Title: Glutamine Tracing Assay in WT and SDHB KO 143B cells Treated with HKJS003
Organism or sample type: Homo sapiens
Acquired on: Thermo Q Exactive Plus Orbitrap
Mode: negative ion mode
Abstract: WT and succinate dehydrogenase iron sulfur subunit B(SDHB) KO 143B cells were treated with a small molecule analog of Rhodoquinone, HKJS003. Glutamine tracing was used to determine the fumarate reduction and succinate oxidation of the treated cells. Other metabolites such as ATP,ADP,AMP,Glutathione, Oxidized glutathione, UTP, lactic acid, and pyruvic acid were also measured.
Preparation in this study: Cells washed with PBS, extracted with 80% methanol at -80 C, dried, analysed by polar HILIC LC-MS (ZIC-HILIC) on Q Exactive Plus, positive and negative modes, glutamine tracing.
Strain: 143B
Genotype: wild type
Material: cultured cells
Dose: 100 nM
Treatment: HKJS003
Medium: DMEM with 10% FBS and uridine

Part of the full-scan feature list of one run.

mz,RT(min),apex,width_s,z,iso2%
182.046,7.53,9.3e4,7,-,-
167.057,7.53,9.3e4,9,-,-
225.055,7.53,9.1e4,7,-,-
227.069,7.53,8.7e4,11,-,-
146.862,7.53,8.0e4,16,-,-
190.892,7.53,7.6e4,16,-,-
252.066,7.53,7.3e4,4,-,-
234.100,7.53,7.1e4,4,-,-
229.050,7.53,6.8e4,4,-,-
418.113,7.56,5.1e5,13,1,-
207.068,7.56,5.0e5,16,-,-
131.889,7.56,4.7e5,17,-,-
276.932,7.56,3.6e5,19,-,-
252.942,7.56,3.5e5,19,-,-
197.957,7.56,2.9e5,17,-,-
292.892,7.56,1.6e5,16,-,-
257.925,7.56,1.6e5,19,-,-
254.939,7.56,1.6e5,18,-,-
206.072,7.56,1.4e5,13,-,-
312.091,7.56,1.3e5,20,-,-
234.922,7.56,1.3e5,20,-,-
370.869,7.56,1.2e5,16,1,15
362.027,7.56,9.1e4,14,-,-
253.942,7.56,7.6e4,17,-,-
389.020,7.56,7.6e4,13,-,-
356.916,7.56,6.9e4,16,-,-
277.932,7.56,6.7e4,19,-,-
311.042,7.56,6.2e4,12,-,-
364.890,7.56,2.2e5,18,-,-
267.035,7.56,1.2e5,13,-,-
133.886,7.58,1.5e5,17,-,-
348.889,7.58,1.2e5,17,-,-
182.074,7.61,1.5e5,16,-,-
259.921,7.61,1.1e5,20,-,-
91.029,7.63,3.8e5,6,-,-
346.891,7.63,2.9e5,15,1,-
134.883,7.63,2.7e5,17,-,-
161.056,7.63,1.8e5,16,-,-
199.953,7.63,1.7e5,17,-,-
110.898,7.63,1.1e5,23,-,-
163.039,7.63,9.2e4,22,-,-
236.928,7.63,8.6e4,17,-,-
200.951,7.63,8.4e4,16,-,-
97.972,7.63,7.2e4,9,-,-
148.863,7.63,6.7e4,9,-,-
242.961,7.63,6.3e4,13,-,-
302.928,7.63,6.3e4,16,-,-
348.088,7.64,9.1e4,16,-,-
286.880,7.65,2.0e5,12,-,-
146.866,7.65,1.7e5,17,-,-
288.877,7.65,1.6e5,12,-,-
196.064,7.65,1.5e5,9,-,-
279.048,7.65,8.8e4,12,-,-
328.925,7.65,7.9e4,17,-,-
140.975,7.65,7.9e4,9,-,-
234.931,7.66,1.5e5,19,-,-
260.918,7.66,6.5e4,19,-,-
248.054,7.68,2.4e5,17,-,-
144.869,7.68,1.4e5,17,-,-
180.859,7.68,1.3e5,17,-,-
251.945,7.68,1.1e5,17,-,-
177.859,7.68,8.8e4,9,-,-
174.860,7.68,8.8e4,7,-,-
142.972,7.68,8.7e4,9,-,-
72.942,7.68,8.1e4,10,-,-
291.092,7.68,7.3e4,10,-,-
346.879,7.68,7.1e4,16,-,-
233.924,7.68,1.9e5,20,-,-
366.886,7.68,1.0e5,19,-,-
172.957,7.70,4.5e5,25,-,-
176.056,7.70,2.2e5,7,-,-
310.902,7.70,2.1e5,17,-,-
239.105,7.70,1.8e5,18,-,-
89.013,7.70,1.6e5,6,-,-
209.094,7.70,1.5e5,10,-,-
105.018,7.70,1.2e5,24,-,-
175.072,7.70,1.1e5,6,-,-
328.062,7.70,1.0e5,10,-,-
146.863,7.70,9.0e4,6,-,-
236.078,7.70,8.0e4,6,-,-
270.899,7.70,7.0e4,4,-,-
438.985,7.71,8.8e4,7,1,-
238.109,7.71,8.3e4,39,-,-
286.139,7.71,7.2e4,9,-,-
318.010,7.73,3.8e5,6,-,-
282.034,7.73,3.3e5,6,-,-
326.065,7.73,3.0e5,10,-,-
187.097,7.73,1.6e5,43,-,-
112.998,7.73,1.6e5,34,-,-
241.029,7.73,1.5e5,5,-,-
270.798,7.73,1.4e5,6,-,-
250.093,7.73,1.4e5,7,-,-
138.019,7.73,1.4e5,34,-,-
205.052,7.73,1.2e5,7,-,-
268.902,7.73,1.2e5,12,-,-
266.804,7.73,1.2e5,4,-,-
207.089,7.73,1.2e5,14,-,-
358.126,7.73,1.1e5,7,-,-
247.041,7.73,9.4e4,22,-,-
245.126,7.73,8.5e4,6,-,-
